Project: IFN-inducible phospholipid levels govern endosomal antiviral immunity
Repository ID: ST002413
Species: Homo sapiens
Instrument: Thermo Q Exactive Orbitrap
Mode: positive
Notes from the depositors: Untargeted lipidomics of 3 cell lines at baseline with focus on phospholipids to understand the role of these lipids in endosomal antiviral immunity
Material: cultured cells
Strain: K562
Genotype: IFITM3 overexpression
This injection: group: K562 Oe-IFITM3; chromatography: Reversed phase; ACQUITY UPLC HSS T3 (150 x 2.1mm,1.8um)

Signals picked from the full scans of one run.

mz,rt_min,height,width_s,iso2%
137.0797,11.67,1.1e4,99,-
278.2886,11.67,1.1e4,7,-
174.1490,11.67,9.9e3,106,-
372.3192,11.67,9.0e3,15,-
199.1806,11.68,5.8e4,288,-
656.6186,11.68,2.8e4,8,-
238.2278,11.68,2.5e4,129,-
939.8130,11.68,2.0e4,9,-
903.7405,11.68,2.0e4,6,-
141.1854,11.68,2.0e4,106,-
129.1105,11.68,1.9e4,204,-
249.2482,11.68,1.9e4,42,-
509.4562,11.68,1.7e4,11,-
186.1490,11.68,1.5e4,157,-
199.1882,11.68,1.4e4,153,-
1390.1801,11.68,1.3e4,18,-
225.2325,11.68,1.2e4,77,-
936.8009,11.68,9.2e3,5,-
127.1631,11.68,9.1e3,106,-
927.8064,11.70,3.4e4,6,-
184.1828,11.70,2.1e4,168,-
754.7271,11.70,1.7e4,4,-
312.2531,11.70,1.1e4,71,-
438.3789,11.70,8.4e3,14,-
256.1908,11.70,7.9e3,12,-
359.2404,11.71,8.6e4,49,-
155.1482,11.71,7.6e4,38,-
886.7855,11.71,6.9e4,5,-
668.6547,11.71,2.3e4,7,-
132.1023,11.71,1.3e4,188,-
385.3467,11.73,2.3e4,272,-
183.1790,11.73,2.1e4,91,-
140.1072,11.73,1.8e4,237,-
670.6343,11.73,1.5e4,7,-
965.8263,11.73,1.3e4,4,-
336.3259,11.73,1.0e4,74,-
827.7094,11.74,3.8e4,4,-
801.6929,11.74,3.2e4,5,-
523.4720,11.74,3.1e4,13,-
940.8171,11.74,1.6e4,10,-
159.0418,11.74,1.2e4,83,-
141.1444,11.76,6.4e4,248,-
879.7403,11.76,5.6e4,4,-
853.7256,11.76,5.0e4,4,-
895.7141,11.76,4.5e4,4,-
912.7998,11.76,3.7e4,7,-
869.6995,11.76,3.1e4,4,-
549.4876,11.76,2.6e4,5,-
843.6821,11.76,2.3e4,4,-
817.6680,11.76,1.2e4,4,-
197.2107,11.76,9.8e3,24,-
301.2852,11.76,8.0e3,6,-
209.1537,11.76,8.0e3,11,-
915.8149,11.77,5.2e4,7,-
905.7559,11.77,3.2e4,5,-
938.8153,11.77,2.4e4,6,-
575.5032,11.77,1.6e4,4,-
601.5206,11.77,1.3e4,7,-
578.5217,11.77,1.1e4,4,-
169.1338,11.77,1.0e4,22,-
158.1177,11.77,9.2e3,6,-
1111.8448,11.77,7.2e3,7,-
154.1421,11.79,6.0e4,544,-
941.8271,11.79,4.2e4,6,-
682.6704,11.79,2.5e4,6,-
155.1004,11.79,2.2e4,23,-
976.8315,11.79,1.7e4,7,-
141.1026,11.79,1.1e4,7,-
301.1413,11.79,7.6e3,6,-
155.1479,11.79,7.1e4,28,-
136.1122,11.79,2.7e4,226,-
537.4876,11.79,2.6e4,6,-
815.7091,11.79,2.4e4,4,-
127.1180,11.79,2.1e4,10,-
441.2612,11.79,1.9e4,70,-
170.1464,11.79,1.5e4,142,-
141.1563,11.79,1.4e4,19,-
150.1278,11.79,1.3e4,183,-
216.1596,11.79,1.3e4,97,-
266.2592,11.79,1.2e4,54,-
180.1747,11.79,1.1e4,53,-
1275.0898,11.79,1.0e4,52,-
282.2790,11.79,9.9e3,99,-
186.1853,11.79,8.8e3,11,-
169.1090,11.79,8.4e3,12,-
867.7405,11.82,1.5e4,3,-
728.6031,11.82,9.3e3,12,-
239.1489,11.82,9.0e3,4,-
134.1447,11.82,8.8e3,9,-
914.8163,11.82,4.4e4,6,-
143.1455,11.82,3.2e4,246,-
978.8468,11.82,2.7e4,6,-
211.2169,11.82,2.2e4,205,-
856.7759,11.82,1.8e4,4,-
253.2162,11.82,9.2e3,9,-
155.1402,11.82,8.0e3,7,-
212.2010,11.85,4.9e4,238,-
780.7435,11.85,3.7e4,4,-
696.6858,11.85,2.9e4,5,-
967.8424,11.85,1.3e4,5,-
168.1496,11.85,1.3e4,109,-
249.2405,11.85,1.1e4,23,-
169.2314,11.85,7.2e3,21,-
198.1854,11.85,9.8e4,220,-
210.1966,11.85,2.4e4,132,-
806.7587,11.85,1.7e4,8,-
127.0832,11.85,9.4e3,50,-
286.2377,11.85,9.0e3,17,-
185.1285,11.85,8.9e3,7,-
253.1799,11.85,8.3e3,19,-
577.5186,11.87,9.1e4,4,-
943.8430,11.87,9.0e4,4,-
144.1384,11.87,8.9e4,282,-
603.5340,11.87,6.6e4,3,-
923.7460,11.87,5.8e4,4,-
907.7713,11.87,5.6e4,4,-
855.7405,11.87,5.3e4,4,-
551.5029,11.87,4.9e4,7,-
871.7135,11.87,4.5e4,3,-
425.2872,11.87,2.8e4,53,-
829.7243,11.87,2.5e4,5,-
387.1802,11.87,2.1e4,136,-
146.1176,11.87,2.1e4,251,-
940.8312,11.87,2.0e4,7,-
211.1936,11.87,1.9e4,52,-
136.0873,11.87,1.7e4,213,-
140.1264,11.87,1.3e4,174,-
238.2125,11.87,1.1e4,16,-
189.1386,11.87,1.1e4,75,-
225.2155,11.87,1.0e4,63,-
1390.1763,11.87,1.0e4,40,-
162.1489,11.87,9.3e3,7,-
250.2509,11.87,8.9e3,14,-
200.1839,11.87,8.3e3,24,-
141.1455,11.88,4.9e4,7,-
908.8113,11.88,4.3e4,5,-
152.1435,11.88,2.9e4,193,-
882.7955,11.88,2.6e4,7,-
832.7740,11.88,2.4e4,7,-
934.8239,11.88,1.7e4,7,-
503.3774,11.88,1.4e4,153,-
251.2602,11.88,1.0e4,6,-
260.2584,11.88,9.6e3,16,-
710.7018,11.90,2.0e4,6,-
172.1696,11.90,1.1e4,138,-
794.7593,11.90,8.9e3,5,-
565.5189,11.91,1.2e4,9,-
141.1492,11.91,1.0e4,5,-
170.1615,11.93,1.2e4,21,-
910.8223,11.94,8.2e4,4,-
916.8321,11.94,7.8e4,5,-
884.8059,11.94,6.9e4,4,-
954.8426,11.94,6.5e4,12,-
858.7904,11.94,3.8e4,7,-
196.1810,11.94,2.3e4,137,-
980.8604,11.94,1.9e4,5,74
869.7567,11.94,1.6e4,3,-
313.1434,11.94,1.5e4,147,-
767.5342,11.94,1.4e4,179,-
1276.0930,11.94,1.1e4,14,-
942.8484,11.94,1.1e4,4,-
227.2006,11.94,9.2e3,5,-
846.7903,11.96,1.3e4,4,-
820.7742,11.96,1.0e4,5,-
155.1385,11.96,8.6e3,25,-
808.7746,11.97,6.5e4,5,-
129.1298,11.97,1.4e4,167,-
299.2583,11.97,9.1e3,19,-
134.1447,11.97,8.0e3,6,-
834.7901,11.99,7.0e4,5,-
782.7594,11.99,2.3e4,4,-
724.7177,11.99,1.9e4,5,-
152.1072,11.99,1.4e4,142,-
155.1610,12.00,6.7e4,28,-
945.8594,12.00,6.0e4,5,-
956.8627,12.00,5.0e4,6,-
909.7864,12.00,4.5e4,5,-
883.7720,12.00,4.2e4,5,-
605.5501,12.00,4.0e4,4,-
920.8515,12.00,3.5e4,9,-
170.1670,12.00,3.2e4,216,-
925.7609,12.00,3.0e4,6,-
899.7446,12.00,2.9e4,4,-
579.5347,12.00,2.0e4,7,-
132.1343,12.00,1.3e4,7,-
971.8736,12.00,1.3e4,5,-
207.1381,12.00,9.6e3,75,-
133.0761,12.00,8.7e3,75,-
1389.1743,12.00,8.5e3,41,-
256.1907,12.00,8.4e3,66,-
685.6166,12.00,8.1e3,16,-
149.0598,12.00,7.0e3,10,-
936.8391,12.02,2.6e4,5,-
141.0918,12.02,2.1e4,23,-
156.1020,12.02,1.0e4,76,-
141.1503,12.02,9.2e3,5,-
169.1085,12.02,8.2e3,33,-
366.9755,12.02,8.2e3,18,-
157.0972,12.02,8.0e3,7,-
155.1339,12.03,1.5e4,17,-
